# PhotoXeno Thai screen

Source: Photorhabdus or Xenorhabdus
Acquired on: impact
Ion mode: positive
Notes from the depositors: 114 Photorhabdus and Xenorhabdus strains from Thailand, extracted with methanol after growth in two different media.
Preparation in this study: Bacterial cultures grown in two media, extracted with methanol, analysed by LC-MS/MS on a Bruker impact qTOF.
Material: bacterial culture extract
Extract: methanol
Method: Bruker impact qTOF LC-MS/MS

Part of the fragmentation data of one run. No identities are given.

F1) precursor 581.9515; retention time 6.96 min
mz 581.9541 rel_int 100
mz 133.0854 rel_int 12
mz 129.1019 rel_int 11
mz 177.1127 rel_int 6
mz 385.2924 rel_int 5
mz 578.0693 rel_int 4
mz 124.0796 rel_int 4
mz 102.0661 rel_int 4
mz 257.1974 rel_int 4
mz 155.0980 rel_int 4

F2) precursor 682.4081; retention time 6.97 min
mz 581.9547 rel_int 100
mz 582.4565 rel_int 88
mz 388.3054 rel_int 57
mz 133.0846 rel_int 57
mz 177.1121 rel_int 40
mz 582.9595 rel_int 28
mz 364.7879 rel_int 22
mz 155.0987 rel_int 21
mz 102.0668 rel_int 16
mz 221.1386 rel_int 15

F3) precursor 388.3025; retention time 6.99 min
mz 388.3054 rel_int 100
mz 385.2921 rel_int 21
mz 382.3022 rel_int 9
mz 129.1013 rel_int 9
mz 385.7938 rel_int 8
mz 294.8921 rel_int 4
mz 382.9681 rel_int 4
mz 376.7797 rel_int 3
mz 386.2948 rel_int 3
mz 257.1969 rel_int 2

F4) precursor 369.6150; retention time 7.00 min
mz 129.1018 rel_int 100
mz 100.1103 rel_int 54
mz 362.7874 rel_int 25
mz 120.0798 rel_int 21
mz 363.2897 rel_int 19
mz 257.1971 rel_int 17
mz 347.7227 rel_int 16
mz 147.1116 rel_int 13
mz 312.2891 rel_int 13
mz 95.0840 rel_int 12

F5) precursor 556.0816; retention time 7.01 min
mz 133.0853 rel_int 100
mz 177.1121 rel_int 70
mz 124.0798 rel_int 48
mz 102.0662 rel_int 44
mz 155.0986 rel_int 36
mz 146.0929 rel_int 32
mz 221.1383 rel_int 31
mz 199.1250 rel_int 24
mz 265.1645 rel_int 18
mz 168.1069 rel_int 16

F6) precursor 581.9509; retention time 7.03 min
mz 133.0852 rel_int 100
mz 177.1122 rel_int 52
mz 102.0663 rel_int 49
mz 124.0799 rel_int 48
mz 146.0932 rel_int 28
mz 155.0983 rel_int 25
mz 144.0759 rel_int 22
mz 166.0902 rel_int 21
mz 221.1384 rel_int 17
mz 188.1031 rel_int 16

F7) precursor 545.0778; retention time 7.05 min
mz 133.0854 rel_int 100
mz 177.1121 rel_int 53
mz 124.0801 rel_int 46
mz 102.0659 rel_int 45
mz 304.1530 rel_int 28
mz 146.0935 rel_int 27
mz 221.1374 rel_int 27
mz 155.0985 rel_int 24
mz 199.1260 rel_int 22
mz 190.1209 rel_int 16

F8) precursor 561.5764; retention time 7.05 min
mz 133.0856 rel_int 100
mz 177.1118 rel_int 73
mz 124.0797 rel_int 65
mz 102.0662 rel_int 58
mz 221.1385 rel_int 44
mz 155.0981 rel_int 29
mz 199.1251 rel_int 29
mz 304.1547 rel_int 26
mz 146.0930 rel_int 25
mz 166.0905 rel_int 24

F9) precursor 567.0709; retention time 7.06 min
mz 133.0851 rel_int 100
mz 177.1121 rel_int 64
mz 124.0798 rel_int 49
mz 102.0662 rel_int 43
mz 199.1252 rel_int 39
mz 221.1375 rel_int 38
mz 146.0932 rel_int 34
mz 155.0981 rel_int 31
mz 168.1069 rel_int 17
mz 304.1541 rel_int 15

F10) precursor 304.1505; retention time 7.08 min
mz 129.0690 rel_int 100
mz 133.0640 rel_int 28
mz 115.0533 rel_int 17
mz 132.0797 rel_int 12
mz 130.0724 rel_int 11
mz 128.0613 rel_int 11
mz 157.0646 rel_int 10
mz 192.1024 rel_int 5

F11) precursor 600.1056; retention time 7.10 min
mz 133.0852 rel_int 100
mz 177.1122 rel_int 61
mz 124.0797 rel_int 42
mz 102.0663 rel_int 38
mz 155.0985 rel_int 35
mz 221.1385 rel_int 35
mz 146.0930 rel_int 35
mz 304.1541 rel_int 31
mz 199.1251 rel_int 25
mz 435.8234 rel_int 22

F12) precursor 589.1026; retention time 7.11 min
mz 133.0854 rel_int 100
mz 177.1119 rel_int 71
mz 124.0798 rel_int 50
mz 102.0664 rel_int 49
mz 146.0933 rel_int 40
mz 221.1380 rel_int 35
mz 155.0984 rel_int 34
mz 304.1538 rel_int 31
mz 199.1251 rel_int 28
mz 265.1647 rel_int 20

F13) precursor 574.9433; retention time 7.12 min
mz 133.0853 rel_int 100
mz 574.9453 rel_int 86
mz 177.1116 rel_int 49
mz 304.1549 rel_int 41
mz 102.0663 rel_int 36
mz 124.0802 rel_int 31
mz 146.0926 rel_int 31
mz 155.0986 rel_int 25
mz 221.1382 rel_int 19
mz 144.0766 rel_int 18

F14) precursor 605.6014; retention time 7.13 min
mz 133.0851 rel_int 100
mz 304.1539 rel_int 83
mz 177.1120 rel_int 65
mz 124.0795 rel_int 45
mz 221.1389 rel_int 41
mz 146.0932 rel_int 40
mz 102.0663 rel_int 36
mz 155.0985 rel_int 33
mz 199.1254 rel_int 29
mz 166.0903 rel_int 22

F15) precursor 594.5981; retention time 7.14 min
mz 574.9470 rel_int 100
mz 304.1545 rel_int 93
mz 575.4478 rel_int 68
mz 133.0852 rel_int 59
mz 435.8241 rel_int 37
mz 438.3048 rel_int 37
mz 177.1129 rel_int 35
mz 575.9479 rel_int 28
mz 124.0793 rel_int 27
mz 102.0660 rel_int 26

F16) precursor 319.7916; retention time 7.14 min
mz 129.0691 rel_int 100
mz 304.1542 rel_int 28
mz 157.0644 rel_int 25
mz 133.0639 rel_int 24
mz 175.0751 rel_int 17
mz 192.1018 rel_int 13
mz 130.0726 rel_int 11
mz 115.0531 rel_int 7
mz 305.1575 rel_int 5
mz 132.0803 rel_int 5

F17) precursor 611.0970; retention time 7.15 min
mz 133.0853 rel_int 100
mz 177.1124 rel_int 61
mz 102.0662 rel_int 42
mz 124.0799 rel_int 41
mz 304.1546 rel_int 38
mz 221.1385 rel_int 35
mz 155.0984 rel_int 32
mz 146.0930 rel_int 29
mz 199.1246 rel_int 25
mz 168.1066 rel_int 22

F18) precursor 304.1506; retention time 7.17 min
mz 129.0690 rel_int 100
mz 133.0642 rel_int 23
mz 115.0533 rel_int 14
mz 121.0638 rel_int 10
mz 95.0843 rel_int 10
mz 130.0725 rel_int 10
mz 157.0645 rel_int 10
mz 128.0613 rel_int 9
mz 132.0802 rel_int 8
mz 192.1020 rel_int 4

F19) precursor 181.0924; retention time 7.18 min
mz 153.0649 rel_int 100
mz 151.0494 rel_int 82
mz 166.0730 rel_int 76
mz 123.0540 rel_int 44
mz 96.0428 rel_int 34
mz 165.0662 rel_int 33
mz 95.0583 rel_int 21
mz 138.0788 rel_int 20
mz 125.0692 rel_int 15
mz 110.0466 rel_int 14

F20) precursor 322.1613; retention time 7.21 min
mz 129.0690 rel_int 100
mz 133.0641 rel_int 24
mz 157.0645 rel_int 14
mz 115.0533 rel_int 12
mz 130.0724 rel_int 10
mz 128.0610 rel_int 7
mz 132.0800 rel_int 6
mz 175.0754 rel_int 5
mz 192.1018 rel_int 5

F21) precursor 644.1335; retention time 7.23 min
mz 304.1540 rel_int 100
mz 133.0853 rel_int 79
mz 177.1121 rel_int 46
mz 320.1250 rel_int 40
mz 124.0797 rel_int 27
mz 102.0661 rel_int 25
mz 221.1387 rel_int 23
mz 155.0982 rel_int 22
mz 146.0927 rel_int 22
mz 199.1254 rel_int 19

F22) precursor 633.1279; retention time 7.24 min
mz 133.0852 rel_int 100
mz 390.2385 rel_int 69
mz 177.1123 rel_int 58
mz 227.1748 rel_int 53
mz 304.1545 rel_int 43
mz 124.0809 rel_int 42
mz 277.1555 rel_int 30
mz 155.0988 rel_int 30
mz 102.0668 rel_int 28
mz 408.2477 rel_int 27

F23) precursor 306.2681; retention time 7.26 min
mz 129.0691 rel_int 100
mz 133.0642 rel_int 24
mz 157.0647 rel_int 23
mz 95.0842 rel_int 19
mz 109.1000 rel_int 19
mz 135.1164 rel_int 15
mz 306.2716 rel_int 15
mz 130.0726 rel_int 13
mz 119.0848 rel_int 12
mz 175.0749 rel_int 12

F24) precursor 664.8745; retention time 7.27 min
mz 342.2023 rel_int 100
mz 344.1468 rel_int 94
mz 329.1820 rel_int 63
mz 225.1232 rel_int 52
mz 473.2424 rel_int 45
mz 243.1335 rel_int 40
mz 133.0853 rel_int 30
mz 187.1071 rel_int 27
mz 314.2071 rel_int 26
mz 428.2505 rel_int 22

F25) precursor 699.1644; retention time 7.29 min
mz 133.0853 rel_int 100
mz 177.1121 rel_int 80
mz 146.0929 rel_int 39
mz 124.0796 rel_int 33
mz 221.1380 rel_int 31
mz 155.0982 rel_int 28
mz 102.0663 rel_int 26
mz 199.1241 rel_int 26
mz 265.1642 rel_int 21
mz 243.1510 rel_int 18

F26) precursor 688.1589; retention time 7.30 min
mz 133.0851 rel_int 100
mz 177.1122 rel_int 64
mz 102.0665 rel_int 33
mz 124.0800 rel_int 33
mz 155.0984 rel_int 30
mz 221.1384 rel_int 27
mz 146.0930 rel_int 27
mz 199.1256 rel_int 25
mz 243.1511 rel_int 20
mz 168.1070 rel_int 18

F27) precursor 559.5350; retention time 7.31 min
mz 133.0854 rel_int 100
mz 177.1123 rel_int 61
mz 124.0800 rel_int 59
mz 102.0662 rel_int 45
mz 146.0931 rel_int 42
mz 155.0981 rel_int 34
mz 221.1391 rel_int 28
mz 199.1254 rel_int 25
mz 188.1032 rel_int 21
mz 144.0765 rel_int 20

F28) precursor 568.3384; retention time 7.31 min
mz 133.0851 rel_int 100
mz 177.1124 rel_int 72
mz 124.0800 rel_int 48
mz 102.0662 rel_int 45
mz 146.0934 rel_int 38
mz 155.0983 rel_int 32
mz 221.1383 rel_int 28
mz 199.1249 rel_int 28
mz 168.1069 rel_int 21
mz 188.1030 rel_int 15

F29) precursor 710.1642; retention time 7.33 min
mz 133.0852 rel_int 100
mz 481.3743 rel_int 43
mz 177.1119 rel_int 42
mz 354.2749 rel_int 39
mz 146.0932 rel_int 25
mz 124.0797 rel_int 25
mz 144.0765 rel_int 25
mz 155.0990 rel_int 23
mz 102.0665 rel_int 22
mz 221.1384 rel_int 20

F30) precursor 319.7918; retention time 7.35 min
mz 310.7903 rel_int 100
mz 302.2765 rel_int 99
mz 311.2913 rel_int 50
mz 302.7782 rel_int 38
mz 319.7948 rel_int 29
mz 95.0843 rel_int 28
mz 281.2712 rel_int 21
mz 109.1001 rel_int 15
mz 123.1160 rel_int 12
mz 97.0998 rel_int 12

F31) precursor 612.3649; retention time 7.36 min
mz 133.0852 rel_int 100
mz 177.1122 rel_int 67
mz 124.0797 rel_int 51
mz 102.0663 rel_int 46
mz 146.0930 rel_int 41
mz 155.0985 rel_int 35
mz 221.1385 rel_int 32
mz 199.1254 rel_int 25
mz 168.1066 rel_int 21
mz 265.1642 rel_int 14

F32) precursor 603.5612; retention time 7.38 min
mz 133.0853 rel_int 100
mz 177.1122 rel_int 60
mz 102.0664 rel_int 49
mz 124.0801 rel_int 47
mz 155.0984 rel_int 39
mz 146.0934 rel_int 33
mz 221.1384 rel_int 29
mz 199.1254 rel_int 22
mz 166.0902 rel_int 22
mz 188.1034 rel_int 21

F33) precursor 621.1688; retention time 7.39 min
mz 133.0853 rel_int 100
mz 177.1121 rel_int 60
mz 124.0798 rel_int 46
mz 102.0664 rel_int 41
mz 146.0933 rel_int 37
mz 221.1383 rel_int 33
mz 155.0985 rel_int 31
mz 199.1254 rel_int 25
mz 265.1650 rel_int 19
mz 166.0902 rel_int 17

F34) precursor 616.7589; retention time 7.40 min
mz 133.0852 rel_int 100
mz 177.1122 rel_int 64
mz 124.0799 rel_int 47
mz 102.0662 rel_int 44
mz 221.1385 rel_int 39
mz 146.0931 rel_int 35
mz 155.0987 rel_int 32
mz 199.1254 rel_int 24
mz 166.0897 rel_int 20
mz 168.1068 rel_int 18

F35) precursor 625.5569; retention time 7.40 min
mz 133.0854 rel_int 100
mz 177.1121 rel_int 73
mz 124.0796 rel_int 53
mz 102.0664 rel_int 44
mz 146.0931 rel_int 41
mz 221.1383 rel_int 34
mz 155.0986 rel_int 34
mz 199.1252 rel_int 27
mz 168.1065 rel_int 26
mz 265.1640 rel_int 16

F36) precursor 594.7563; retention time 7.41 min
mz 133.0853 rel_int 100
mz 177.1126 rel_int 66
mz 124.0797 rel_int 54
mz 102.0663 rel_int 44
mz 155.0983 rel_int 42
mz 146.0935 rel_int 37
mz 221.1382 rel_int 31
mz 199.1253 rel_int 26
mz 243.1508 rel_int 19
mz 265.1644 rel_int 18

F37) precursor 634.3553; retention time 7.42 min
mz 133.0853 rel_int 100
mz 177.1122 rel_int 63
mz 124.0798 rel_int 45
mz 102.0663 rel_int 40
mz 146.0929 rel_int 35
mz 221.1383 rel_int 31
mz 155.0986 rel_int 27
mz 199.1248 rel_int 23
mz 144.0765 rel_int 17
mz 166.0900 rel_int 16

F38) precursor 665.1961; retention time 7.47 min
mz 133.0851 rel_int 100
mz 177.1119 rel_int 64
mz 124.0795 rel_int 42
mz 102.0664 rel_int 35
mz 146.0930 rel_int 33
mz 221.1384 rel_int 32
mz 155.0987 rel_int 29
mz 199.1247 rel_int 23
mz 168.1069 rel_int 19
mz 265.1650 rel_int 15

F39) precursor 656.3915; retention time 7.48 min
mz 133.0853 rel_int 100
mz 177.1120 rel_int 61
mz 124.0799 rel_int 44
mz 221.1383 rel_int 38
mz 102.0666 rel_int 37
mz 367.1357 rel_int 31
mz 146.0934 rel_int 30
mz 155.0987 rel_int 29
mz 166.0897 rel_int 18
mz 144.0762 rel_int 16

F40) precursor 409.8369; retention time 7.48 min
mz 189.1597 rel_int 100
mz 190.1221 rel_int 31
mz 406.6975 rel_int 30
mz 154.0852 rel_int 26
mz 407.1996 rel_int 18
mz 190.1623 rel_int 18
mz 218.1173 rel_int 16
mz 171.1495 rel_int 16
mz 130.0639 rel_int 13
mz 409.8414 rel_int 9

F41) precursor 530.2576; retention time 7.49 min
mz 100.1108 rel_int 100
mz 133.0851 rel_int 96
mz 102.0662 rel_int 88
mz 124.0797 rel_int 53
mz 177.1121 rel_int 26
mz 340.2606 rel_int 23
mz 227.1757 rel_int 22
mz 128.1065 rel_int 22
mz 144.0760 rel_int 19
mz 156.1009 rel_int 17

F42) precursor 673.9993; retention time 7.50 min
mz 133.0853 rel_int 100
mz 177.1119 rel_int 56
mz 124.0799 rel_int 40
mz 102.0666 rel_int 31
mz 146.0928 rel_int 30
mz 155.0985 rel_int 27
mz 221.1388 rel_int 26
mz 188.1028 rel_int 24
mz 166.0896 rel_int 23
mz 144.0760 rel_int 19

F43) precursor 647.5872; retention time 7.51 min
mz 133.0853 rel_int 100
mz 177.1120 rel_int 76
mz 102.0662 rel_int 46
mz 124.0794 rel_int 41
mz 146.0934 rel_int 39
mz 221.1390 rel_int 33
mz 155.0982 rel_int 30
mz 168.1066 rel_int 22
mz 199.1253 rel_int 19
mz 265.1635 rel_int 19

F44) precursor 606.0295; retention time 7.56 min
mz 133.0851 rel_int 100
mz 177.1122 rel_int 70
mz 102.0662 rel_int 47
mz 124.0796 rel_int 46
mz 146.0929 rel_int 39
mz 155.0984 rel_int 33
mz 221.1384 rel_int 27
mz 199.1255 rel_int 24
mz 168.1073 rel_int 20
mz 144.0766 rel_int 16

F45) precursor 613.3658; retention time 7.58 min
mz 133.0854 rel_int 100
mz 177.1119 rel_int 75
mz 124.0796 rel_int 62
mz 146.0932 rel_int 51
mz 102.0663 rel_int 48
mz 155.0981 rel_int 33
mz 221.1387 rel_int 29
mz 168.1071 rel_int 23
mz 144.0764 rel_int 20
mz 199.1255 rel_int 19

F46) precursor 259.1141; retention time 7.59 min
mz 245.1296 rel_int 100
mz 192.0903 rel_int 77
mz 178.0861 rel_int 65
mz 191.0854 rel_int 63
mz 227.1184 rel_int 60
mz 235.1456 rel_int 60
mz 107.0846 rel_int 53
mz 134.9556 rel_int 52
mz 215.0805 rel_int 47
mz 165.1040 rel_int 45

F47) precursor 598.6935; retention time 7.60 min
mz 133.0853 rel_int 100
mz 177.1121 rel_int 74
mz 102.0663 rel_int 63
mz 124.0798 rel_int 57
mz 146.0931 rel_int 39
mz 221.1383 rel_int 34
mz 155.0986 rel_int 33
mz 168.1067 rel_int 26
mz 199.1252 rel_int 23
mz 166.0900 rel_int 23

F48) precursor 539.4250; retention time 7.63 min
mz 133.0853 rel_int 100
mz 124.0799 rel_int 69
mz 102.0665 rel_int 63
mz 177.1120 rel_int 52
mz 100.1105 rel_int 49
mz 146.0931 rel_int 44
mz 340.2591 rel_int 44
mz 354.2758 rel_int 43
mz 155.0985 rel_int 26
mz 199.1250 rel_int 19

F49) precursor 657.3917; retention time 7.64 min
mz 133.0851 rel_int 100
mz 177.1121 rel_int 53
mz 102.0664 rel_int 45
mz 124.0797 rel_int 43
mz 146.0933 rel_int 42
mz 342.2025 rel_int 34
mz 221.1380 rel_int 25
mz 155.0987 rel_int 23
mz 455.2866 rel_int 22
mz 329.1828 rel_int 21

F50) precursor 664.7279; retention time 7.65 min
mz 133.0852 rel_int 100
mz 177.1121 rel_int 69
mz 124.0798 rel_int 54
mz 146.0930 rel_int 44
mz 102.0665 rel_int 39
mz 155.0986 rel_int 29
mz 221.1388 rel_int 26
mz 199.1260 rel_int 23
mz 168.1068 rel_int 21
mz 188.1029 rel_int 19

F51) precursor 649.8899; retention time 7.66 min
mz 133.0853 rel_int 100
mz 177.1120 rel_int 61
mz 124.0797 rel_int 57
mz 102.0663 rel_int 47
mz 146.0931 rel_int 38
mz 221.1383 rel_int 32
mz 155.0985 rel_int 26
mz 168.1075 rel_int 22
mz 199.1252 rel_int 19
mz 166.0896 rel_int 16

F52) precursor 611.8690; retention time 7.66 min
mz 133.0852 rel_int 100
mz 102.0664 rel_int 74
mz 124.0797 rel_int 55
mz 177.1120 rel_int 35
mz 146.0933 rel_int 26
mz 155.0988 rel_int 17
mz 144.0761 rel_int 16
mz 166.0903 rel_int 16
mz 221.1392 rel_int 10
mz 188.1032 rel_int 9

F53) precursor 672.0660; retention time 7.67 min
mz 133.0855 rel_int 100
mz 177.1126 rel_int 63
mz 124.0801 rel_int 49
mz 102.0662 rel_int 40
mz 146.0937 rel_int 39
mz 221.1381 rel_int 31
mz 453.3434 rel_int 19
mz 166.0901 rel_int 19
mz 168.1070 rel_int 19
mz 188.1033 rel_int 18

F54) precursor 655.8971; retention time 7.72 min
mz 133.0851 rel_int 100
mz 124.0798 rel_int 53
mz 177.1121 rel_int 50
mz 102.0664 rel_int 47
mz 146.0931 rel_int 32
mz 155.0984 rel_int 24
mz 221.1382 rel_int 20
mz 144.0764 rel_int 19
mz 168.1071 rel_int 16
mz 166.0901 rel_int 15

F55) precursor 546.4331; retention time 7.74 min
mz 100.1108 rel_int 100
mz 354.2748 rel_int 88
mz 133.0850 rel_int 87
mz 102.0663 rel_int 58
mz 124.0797 rel_int 54
mz 177.1122 rel_int 44
mz 146.0929 rel_int 32
mz 368.2904 rel_int 28
mz 155.0984 rel_int 23
mz 355.2777 rel_int 22

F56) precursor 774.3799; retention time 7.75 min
mz 133.0854 rel_int 100
mz 177.1123 rel_int 77
mz 124.0800 rel_int 64
mz 102.0662 rel_int 60
mz 146.0925 rel_int 40
mz 144.0761 rel_int 25
mz 188.1026 rel_int 23
mz 155.0987 rel_int 19
mz 166.0905 rel_int 18
mz 413.1802 rel_int 18

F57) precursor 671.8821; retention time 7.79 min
mz 133.0854 rel_int 100
mz 356.2177 rel_int 65
mz 177.1123 rel_int 60
mz 329.1825 rel_int 52
mz 124.0797 rel_int 51
mz 102.0662 rel_int 47
mz 146.0927 rel_int 36
mz 487.2582 rel_int 35
mz 155.0984 rel_int 29
mz 328.2224 rel_int 25

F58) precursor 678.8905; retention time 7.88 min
mz 133.0853 rel_int 100
mz 370.2344 rel_int 92
mz 329.1820 rel_int 67
mz 253.1544 rel_int 62
mz 124.0798 rel_int 60
mz 102.0662 rel_int 58
mz 177.1124 rel_int 55
mz 215.1393 rel_int 52
mz 501.2750 rel_int 42
mz 146.0933 rel_int 38

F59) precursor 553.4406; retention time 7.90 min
mz 133.0851 rel_int 100
mz 368.2904 rel_int 75
mz 102.0665 rel_int 75
mz 100.1109 rel_int 71
mz 124.0796 rel_int 69
mz 177.1120 rel_int 47
mz 146.0933 rel_int 35
mz 155.0987 rel_int 24
mz 221.1377 rel_int 19
mz 241.1912 rel_int 16

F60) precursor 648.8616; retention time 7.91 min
mz 133.0851 rel_int 100
mz 102.0663 rel_int 58
mz 177.1123 rel_int 53
mz 124.0798 rel_int 51
mz 146.0929 rel_int 38
mz 155.0983 rel_int 23
mz 221.1377 rel_int 19
mz 144.0757 rel_int 18
mz 166.0897 rel_int 16
mz 117.0897 rel_int 16

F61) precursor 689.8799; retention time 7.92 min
mz 133.0852 rel_int 100
mz 124.0797 rel_int 67
mz 102.0662 rel_int 61
mz 146.0931 rel_int 40
mz 177.1124 rel_int 40
mz 117.0902 rel_int 24
mz 166.0895 rel_int 21
mz 144.0764 rel_int 21
mz 155.0981 rel_int 17
mz 188.1034 rel_int 15

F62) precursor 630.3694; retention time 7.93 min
mz 133.0850 rel_int 100
mz 102.0661 rel_int 87
mz 124.0799 rel_int 68
mz 177.1119 rel_int 41
mz 146.0929 rel_int 31
mz 155.0990 rel_int 15
mz 168.1071 rel_int 14
mz 166.0913 rel_int 14
mz 144.0767 rel_int 13
mz 117.0896 rel_int 10

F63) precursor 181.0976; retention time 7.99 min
mz 165.0701 rel_int 100
mz 103.0530 rel_int 87
mz 166.0773 rel_int 51
mz 178.0769 rel_int 32
mz 101.0032 rel_int 23
mz 115.0533 rel_int 23
mz 105.0434 rel_int 20
mz 135.0906 rel_int 19
mz 141.0697 rel_int 17
mz 113.9634 rel_int 15

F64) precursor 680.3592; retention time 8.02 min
mz 133.0855 rel_int 100
mz 102.0662 rel_int 79
mz 124.0798 rel_int 61
mz 177.1122 rel_int 38
mz 146.0933 rel_int 34
mz 144.0769 rel_int 28
mz 166.0901 rel_int 22
mz 117.0901 rel_int 17
mz 155.0983 rel_int 17
mz 168.1071 rel_int 15

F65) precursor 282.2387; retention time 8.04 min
mz 220.0882 rel_int 100
mz 192.0932 rel_int 78
mz 191.0856 rel_int 56
mz 203.0853 rel_int 34
mz 202.0784 rel_int 20
mz 205.1007 rel_int 18
mz 221.0912 rel_int 16
mz 193.0966 rel_int 16
mz 219.0803 rel_int 13
mz 204.0926 rel_int 12

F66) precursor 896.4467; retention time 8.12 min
mz 133.0850 rel_int 100
mz 832.4532 rel_int 86
mz 177.1120 rel_int 51
mz 833.4556 rel_int 47
mz 896.4467 rel_int 45
mz 102.0655 rel_int 44
mz 146.0928 rel_int 32
mz 117.0897 rel_int 31
mz 124.0799 rel_int 30
mz 216.2308 rel_int 19

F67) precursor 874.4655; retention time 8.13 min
mz 133.0853 rel_int 100
mz 102.0663 rel_int 51
mz 177.1125 rel_int 49
mz 124.0795 rel_int 40
mz 301.1551 rel_int 37
mz 810.4766 rel_int 34
mz 117.0905 rel_int 33
mz 146.0928 rel_int 29
mz 120.0800 rel_int 28
mz 144.0750 rel_int 26

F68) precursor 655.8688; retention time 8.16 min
mz 133.0852 rel_int 100
mz 124.0797 rel_int 57
mz 102.0662 rel_int 56
mz 177.1124 rel_int 49
mz 342.2025 rel_int 37
mz 146.0930 rel_int 33
mz 225.1235 rel_int 24
mz 155.0983 rel_int 23
mz 166.0900 rel_int 18
mz 221.1385 rel_int 18

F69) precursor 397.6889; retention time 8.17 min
mz 397.6917 rel_int 100
mz 341.1500 rel_int 28
mz 130.0644 rel_int 19
mz 129.1019 rel_int 10
mz 284.1143 rel_int 9
mz 341.6519 rel_int 9
mz 388.6888 rel_int 8
mz 318.1460 rel_int 8
mz 390.3027 rel_int 7
mz 321.1095 rel_int 6

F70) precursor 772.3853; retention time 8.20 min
mz 307.1652 rel_int 100
mz 133.0854 rel_int 63
mz 102.0664 rel_int 31
mz 177.1120 rel_int 25
mz 124.0794 rel_int 24
mz 319.1650 rel_int 22
mz 210.1138 rel_int 21
mz 289.1552 rel_int 21
mz 120.0793 rel_int 19
mz 117.0904 rel_int 19

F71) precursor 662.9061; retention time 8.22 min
mz 133.0855 rel_int 100
mz 124.0796 rel_int 75
mz 102.0664 rel_int 69
mz 177.1123 rel_int 40
mz 356.2180 rel_int 31
mz 146.0938 rel_int 27
mz 354.2747 rel_int 26
mz 329.1817 rel_int 26
mz 187.1073 rel_int 21
mz 100.1110 rel_int 20

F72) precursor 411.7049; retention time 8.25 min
mz 411.7086 rel_int 100
mz 362.1735 rel_int 96
mz 362.6754 rel_int 30
mz 339.1714 rel_int 27
mz 339.6734 rel_int 10
mz 363.1751 rel_int 8
mz 353.1678 rel_int 7
mz 313.1429 rel_int 6
mz 290.1392 rel_int 5

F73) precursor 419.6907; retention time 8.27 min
mz 347.1571 rel_int 100
mz 248.0886 rel_int 49
mz 149.0218 rel_int 47
mz 347.6571 rel_int 44
mz 348.1590 rel_int 38
mz 298.1232 rel_int 33
mz 200.0643 rel_int 26
mz 349.1541 rel_int 24
mz 249.0915 rel_int 19
mz 348.6577 rel_int 17

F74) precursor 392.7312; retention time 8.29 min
mz 120.0799 rel_int 100
mz 114.0904 rel_int 65
mz 225.1232 rel_int 42
mz 169.1330 rel_int 26
mz 142.0859 rel_int 15
mz 217.1551 rel_int 13
mz 197.1279 rel_int 13
mz 121.0840 rel_int 10
mz 183.1135 rel_int 9
mz 243.1337 rel_int 8

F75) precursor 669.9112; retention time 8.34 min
mz 133.0851 rel_int 100
mz 177.1123 rel_int 50
mz 124.0797 rel_int 50
mz 102.0661 rel_int 46
mz 370.2338 rel_int 42
mz 329.1826 rel_int 35
mz 146.0931 rel_int 35
mz 483.3175 rel_int 29
mz 253.1550 rel_int 29
mz 166.0901 rel_int 25

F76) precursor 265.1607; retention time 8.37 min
mz 152.0699 rel_int 100
mz 220.0881 rel_int 32
mz 120.0425 rel_int 17
mz 192.0929 rel_int 14
mz 191.0847 rel_int 14
mz 115.0521 rel_int 8
mz 153.0727 rel_int 7
mz 130.0611 rel_int 7
mz 134.9561 rel_int 7
mz 96.0426 rel_int 7

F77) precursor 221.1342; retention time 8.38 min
mz 191.0849 rel_int 100
mz 134.9553 rel_int 69
mz 192.0926 rel_int 35
mz 134.9769 rel_int 19
mz 146.0619 rel_int 19
mz 124.0060 rel_int 18
mz 105.0706 rel_int 16
mz 204.0924 rel_int 14
mz 107.0842 rel_int 14
mz 192.1134 rel_int 13

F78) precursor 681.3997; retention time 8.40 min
mz 133.0852 rel_int 100
mz 102.0663 rel_int 60
mz 124.0797 rel_int 51
mz 177.1120 rel_int 38
mz 146.0932 rel_int 33
mz 144.0759 rel_int 24
mz 166.0901 rel_int 23
mz 155.0988 rel_int 13
mz 100.1107 rel_int 13
mz 221.1388 rel_int 12

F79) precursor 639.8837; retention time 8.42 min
mz 133.0853 rel_int 100
mz 124.0799 rel_int 53
mz 102.0663 rel_int 51
mz 328.1868 rel_int 50
mz 177.1125 rel_int 47
mz 146.0931 rel_int 36
mz 441.2708 rel_int 24
mz 155.0984 rel_int 20
mz 300.1918 rel_int 20
mz 221.1387 rel_int 19

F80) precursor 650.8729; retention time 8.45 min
mz 133.0852 rel_int 100
mz 102.0663 rel_int 68
mz 124.0798 rel_int 58
mz 177.1120 rel_int 37
mz 146.0937 rel_int 28
mz 144.0762 rel_int 20
mz 168.1071 rel_int 19
mz 155.0985 rel_int 17
mz 166.0897 rel_int 14
mz 117.0899 rel_int 13

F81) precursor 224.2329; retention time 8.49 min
mz 95.0843 rel_int 100
mz 192.0897 rel_int 28
mz 144.0795 rel_int 27
mz 125.0697 rel_int 25
mz 190.0743 rel_int 24
mz 212.2381 rel_int 24
mz 97.9676 rel_int 22
mz 128.1441 rel_int 21
mz 191.0859 rel_int 20
mz 131.0845 rel_int 18

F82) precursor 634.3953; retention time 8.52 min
mz 133.0854 rel_int 100
mz 177.1124 rel_int 53
mz 102.0664 rel_int 52
mz 124.0797 rel_int 49
mz 146.0930 rel_int 34
mz 155.0988 rel_int 22
mz 221.1389 rel_int 20
mz 144.0761 rel_int 19
mz 166.0903 rel_int 18
mz 168.1071 rel_int 18

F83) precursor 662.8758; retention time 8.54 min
mz 133.0853 rel_int 100
mz 102.0663 rel_int 58
mz 124.0795 rel_int 50
mz 177.1123 rel_int 35
mz 356.2184 rel_int 32
mz 146.0933 rel_int 26
mz 144.0761 rel_int 25
mz 129.1015 rel_int 25
mz 239.1389 rel_int 25
mz 328.2231 rel_int 22

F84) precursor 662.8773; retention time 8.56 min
mz 133.0853 rel_int 100
mz 177.1124 rel_int 53
mz 124.0798 rel_int 53
mz 102.0662 rel_int 48
mz 146.0933 rel_int 38
mz 155.0984 rel_int 22
mz 221.1386 rel_int 21
mz 166.0900 rel_int 20
mz 117.0901 rel_int 19
mz 144.0762 rel_int 19

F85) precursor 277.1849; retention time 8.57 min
mz 144.0799 rel_int 100
mz 220.0884 rel_int 71
mz 192.0934 rel_int 59
mz 191.0858 rel_int 37
mz 145.0840 rel_int 30
mz 218.1899 rel_int 22
mz 202.0776 rel_int 18
mz 203.0848 rel_int 14
mz 117.0688 rel_int 13
mz 205.1009 rel_int 12

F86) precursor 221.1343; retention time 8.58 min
mz 191.0860 rel_int 100
mz 134.9558 rel_int 34
mz 192.0918 rel_int 33
mz 144.0810 rel_int 20
mz 120.9786 rel_int 15
mz 165.0694 rel_int 14
mz 103.0518 rel_int 11
mz 118.0437 rel_int 11
mz 146.0581 rel_int 10
mz 150.9516 rel_int 10

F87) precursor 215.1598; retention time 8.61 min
mz 191.0854 rel_int 100
mz 95.0851 rel_int 49
mz 98.0589 rel_int 48
mz 134.9573 rel_int 35
mz 149.0042 rel_int 35
mz 176.9977 rel_int 33
mz 184.0419 rel_int 33
mz 119.0865 rel_int 30
mz 105.0716 rel_int 30
mz 203.0839 rel_int 30

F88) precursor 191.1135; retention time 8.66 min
mz 105.0685 rel_int 100
mz 164.1083 rel_int 24
mz 107.0484 rel_int 22
mz 135.0434 rel_int 18
mz 189.0656 rel_int 17
mz 114.0895 rel_int 15
mz 103.0512 rel_int 15
mz 163.0900 rel_int 14
mz 118.0652 rel_int 8
mz 107.0101 rel_int 8

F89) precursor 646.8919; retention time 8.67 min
mz 133.0853 rel_int 100
mz 124.0798 rel_int 61
mz 177.1120 rel_int 53
mz 102.0663 rel_int 48
mz 146.0932 rel_int 31
mz 155.0985 rel_int 21
mz 221.1382 rel_int 19
mz 117.0906 rel_int 18
mz 144.0761 rel_int 18
mz 168.1072 rel_int 16

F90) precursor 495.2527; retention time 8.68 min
mz 136.0422 rel_int 100
mz 362.2353 rel_int 56
mz 134.0262 rel_int 54
mz 344.2252 rel_int 34
mz 147.1119 rel_int 33
mz 133.0844 rel_int 27
mz 118.0310 rel_int 21
mz 102.0663 rel_int 20
mz 124.0794 rel_int 15
mz 130.0857 rel_int 15

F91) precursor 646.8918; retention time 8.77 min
mz 133.0853 rel_int 100
mz 177.1122 rel_int 51
mz 124.0798 rel_int 50
mz 102.0664 rel_int 42
mz 146.0930 rel_int 36
mz 155.0985 rel_int 24
mz 117.0903 rel_int 19
mz 221.1386 rel_int 18
mz 166.0901 rel_int 17
mz 168.1066 rel_int 16

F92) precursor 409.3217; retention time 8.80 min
mz 205.0972 rel_int 100
mz 177.1027 rel_int 71
mz 100.1111 rel_int 24
mz 129.0995 rel_int 24
mz 149.1066 rel_int 22
mz 198.2202 rel_int 21
mz 400.3192 rel_int 19
mz 109.0996 rel_int 17
mz 179.1180 rel_int 16
mz 222.1241 rel_int 15

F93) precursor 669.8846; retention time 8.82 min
mz 133.0853 rel_int 100
mz 370.2331 rel_int 93
mz 253.1547 rel_int 85
mz 177.1119 rel_int 55
mz 124.0798 rel_int 54
mz 102.0662 rel_int 49
mz 271.1652 rel_int 46
mz 342.2385 rel_int 40
mz 146.0930 rel_int 39
mz 501.2738 rel_int 27

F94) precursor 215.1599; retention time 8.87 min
mz 191.0886 rel_int 100
mz 140.1421 rel_int 42
mz 98.0589 rel_int 39
mz 165.0681 rel_int 30
mz 189.0688 rel_int 30
mz 154.0716 rel_int 29
mz 146.0588 rel_int 28
mz 143.0670 rel_int 24
mz 125.0792 rel_int 22
mz 192.0931 rel_int 21

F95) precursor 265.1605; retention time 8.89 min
mz 115.0535 rel_int 100
mz 191.0865 rel_int 65
mz 152.0703 rel_int 34
mz 95.0838 rel_int 26
mz 192.0918 rel_int 24
mz 178.0784 rel_int 21
mz 193.0990 rel_int 21
mz 97.9674 rel_int 15
mz 219.0787 rel_int 14
mz 250.2518 rel_int 13

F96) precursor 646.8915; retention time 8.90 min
mz 342.2023 rel_int 100
mz 225.1233 rel_int 54
mz 243.1340 rel_int 41
mz 455.2871 rel_int 38
mz 133.0853 rel_int 38
mz 314.2070 rel_int 34
mz 124.0797 rel_int 25
mz 177.1124 rel_int 21
mz 102.0664 rel_int 20
mz 343.2058 rel_int 19

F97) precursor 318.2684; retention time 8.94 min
mz 95.0846 rel_int 100
mz 109.1001 rel_int 54
mz 121.1007 rel_int 54
mz 107.0840 rel_int 43
mz 135.1158 rel_int 43
mz 123.1165 rel_int 38
mz 297.2664 rel_int 31
mz 137.1317 rel_int 30
mz 119.0840 rel_int 26
mz 288.7526 rel_int 26

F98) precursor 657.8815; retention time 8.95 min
mz 133.0852 rel_int 100
mz 177.1120 rel_int 50
mz 124.0797 rel_int 48
mz 102.0660 rel_int 45
mz 146.0930 rel_int 33
mz 117.0899 rel_int 32
mz 356.2175 rel_int 23
mz 144.0762 rel_int 20
mz 168.1068 rel_int 18
mz 166.0900 rel_int 15

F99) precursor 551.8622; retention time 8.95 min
mz 133.0853 rel_int 100
mz 102.0664 rel_int 75
mz 177.1123 rel_int 59
mz 124.0797 rel_int 58
mz 146.0933 rel_int 35
mz 155.0979 rel_int 25
mz 117.0901 rel_int 23
mz 144.0764 rel_int 19
mz 168.1072 rel_int 16
mz 99.0790 rel_int 16

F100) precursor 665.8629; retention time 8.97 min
mz 133.0853 rel_int 100
mz 124.0796 rel_int 48
mz 177.1124 rel_int 48
mz 102.0662 rel_int 39
mz 117.0902 rel_int 34
mz 146.0928 rel_int 33
mz 155.0985 rel_int 23
mz 256.2635 rel_int 19
mz 168.1070 rel_int 17
mz 166.0901 rel_int 16

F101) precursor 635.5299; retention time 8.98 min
mz 133.0853 rel_int 100
mz 102.0664 rel_int 57
mz 124.0798 rel_int 52
mz 177.1123 rel_int 41
mz 146.0931 rel_int 24
mz 117.0902 rel_int 19
mz 144.0764 rel_int 18
mz 166.0898 rel_int 18
mz 99.0791 rel_int 13
mz 635.5345 rel_int 13

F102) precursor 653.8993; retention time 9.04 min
mz 133.0853 rel_int 100
mz 102.0663 rel_int 56
mz 177.1125 rel_int 55
mz 124.0799 rel_int 45
mz 146.0932 rel_int 37
mz 117.0902 rel_int 23
mz 221.1387 rel_int 23
mz 144.0766 rel_int 21
mz 155.0988 rel_int 21
mz 166.0904 rel_int 19

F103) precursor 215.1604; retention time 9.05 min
mz 191.0847 rel_int 100
mz 98.0598 rel_int 53
mz 134.9560 rel_int 50
mz 190.0759 rel_int 38
mz 192.0912 rel_int 34
mz 211.1466 rel_int 25
mz 122.0832 rel_int 21
mz 126.0787 rel_int 21
mz 156.0770 rel_int 20
mz 132.9767 rel_int 20

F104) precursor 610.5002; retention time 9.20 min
mz 610.5031 rel_int 100
mz 133.0854 rel_int 30
mz 124.0797 rel_int 19
mz 102.0663 rel_int 19
mz 177.1120 rel_int 10
mz 117.0900 rel_int 9
mz 129.1013 rel_int 8
mz 146.0927 rel_int 7
mz 144.0763 rel_int 6
mz 243.1812 rel_int 4

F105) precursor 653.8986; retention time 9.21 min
mz 133.0851 rel_int 100
mz 102.0663 rel_int 55
mz 124.0801 rel_int 54
mz 177.1122 rel_int 53
mz 146.0931 rel_int 39
mz 117.0898 rel_int 33
mz 166.0899 rel_int 21
mz 155.0984 rel_int 21
mz 221.1384 rel_int 21
mz 144.0759 rel_int 20

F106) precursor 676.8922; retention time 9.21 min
mz 133.0851 rel_int 100
mz 102.0662 rel_int 51
mz 124.0798 rel_int 48
mz 177.1122 rel_int 47
mz 146.0930 rel_int 35
mz 117.0901 rel_int 22
mz 155.0986 rel_int 22
mz 221.1382 rel_int 19
mz 144.0761 rel_int 18
mz 166.0902 rel_int 17

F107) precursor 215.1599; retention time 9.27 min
mz 191.0840 rel_int 100
mz 105.0330 rel_int 54
mz 114.0889 rel_int 37
mz 134.9555 rel_int 36
mz 154.0753 rel_int 34
mz 165.0747 rel_int 30
mz 132.9704 rel_int 28
mz 103.0515 rel_int 24
mz 116.9989 rel_int 23
mz 115.0542 rel_int 23

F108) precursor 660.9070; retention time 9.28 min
mz 133.0852 rel_int 100
mz 177.1122 rel_int 54
mz 124.0798 rel_int 46
mz 102.0662 rel_int 45
mz 146.0932 rel_int 36
mz 117.0899 rel_int 25
mz 370.2335 rel_int 21
mz 221.1387 rel_int 21
mz 166.0900 rel_int 18
mz 155.0982 rel_int 18

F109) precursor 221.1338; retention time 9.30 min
mz 105.0331 rel_int 100
mz 191.0866 rel_int 81
mz 192.0913 rel_int 38
mz 134.9555 rel_int 26
mz 189.0694 rel_int 24
mz 115.0539 rel_int 18
mz 162.9810 rel_int 18
mz 135.0455 rel_int 17
mz 150.9811 rel_int 17
mz 120.9957 rel_int 15

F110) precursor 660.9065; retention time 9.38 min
mz 370.2339 rel_int 100
mz 133.0853 rel_int 94
mz 253.1546 rel_int 67
mz 102.0663 rel_int 64
mz 124.0796 rel_int 50
mz 177.1125 rel_int 46
mz 483.3182 rel_int 38
mz 271.1656 rel_int 37
mz 146.0932 rel_int 32
mz 270.2795 rel_int 30

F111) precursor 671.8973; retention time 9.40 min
mz 133.0851 rel_int 100
mz 102.0663 rel_int 62
mz 177.1124 rel_int 51
mz 124.0799 rel_int 49
mz 146.0935 rel_int 41
mz 117.0902 rel_int 40
mz 221.1385 rel_int 24
mz 155.0988 rel_int 22
mz 168.1071 rel_int 21
mz 270.2784 rel_int 19

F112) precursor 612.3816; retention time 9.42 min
mz 252.2683 rel_int 100
mz 270.2788 rel_int 78
mz 133.0852 rel_int 31
mz 253.2719 rel_int 26
mz 102.0663 rel_int 23
mz 124.0800 rel_int 21
mz 271.2826 rel_int 21
mz 117.0904 rel_int 12
mz 278.2091 rel_int 11
mz 177.1125 rel_int 11

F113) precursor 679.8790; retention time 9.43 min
mz 265.0860 rel_int 100
mz 219.0804 rel_int 65
mz 293.0808 rel_int 48
mz 187.0390 rel_int 39
mz 231.0804 rel_int 35
mz 339.1225 rel_int 33
mz 203.0857 rel_int 32
mz 266.0897 rel_int 21
mz 191.0855 rel_int 14
mz 247.0754 rel_int 14

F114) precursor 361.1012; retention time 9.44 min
mz 139.0866 rel_int 100
mz 191.0854 rel_int 75
mz 220.0858 rel_int 55
mz 115.0539 rel_int 51
mz 259.0729 rel_int 50
mz 288.0759 rel_int 47
mz 361.1046 rel_int 47
mz 219.0783 rel_int 45
mz 192.0907 rel_int 37
mz 221.0939 rel_int 34

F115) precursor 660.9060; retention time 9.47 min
mz 370.2339 rel_int 100
mz 253.1547 rel_int 52
mz 483.3178 rel_int 48
mz 133.0851 rel_int 40
mz 342.2387 rel_int 35
mz 271.1653 rel_int 30
mz 124.0797 rel_int 23
mz 177.1123 rel_int 21
mz 371.2362 rel_int 20
mz 102.0664 rel_int 19

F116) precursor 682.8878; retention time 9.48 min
mz 682.8923 rel_int 100
mz 133.0852 rel_int 40
mz 177.1122 rel_int 19
mz 102.0662 rel_int 19
mz 124.0798 rel_int 17
mz 679.8845 rel_int 16
mz 146.0928 rel_int 13
mz 680.3848 rel_int 13
mz 117.0903 rel_int 10
mz 155.0984 rel_int 9

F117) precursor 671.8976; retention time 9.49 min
mz 133.0853 rel_int 100
mz 177.1121 rel_int 59
mz 102.0663 rel_int 58
mz 124.0796 rel_int 54
mz 146.0929 rel_int 40
mz 671.8997 rel_int 34
mz 117.0903 rel_int 28
mz 99.0793 rel_int 24
mz 155.0983 rel_int 24
mz 221.1389 rel_int 23

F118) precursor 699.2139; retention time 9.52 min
mz 133.0853 rel_int 100
mz 102.0663 rel_int 64
mz 124.0801 rel_int 54
mz 177.1119 rel_int 45
mz 146.0932 rel_int 33
mz 117.0905 rel_int 28
mz 166.0903 rel_int 18
mz 155.0984 rel_int 17
mz 144.0765 rel_int 17
mz 99.0789 rel_int 16
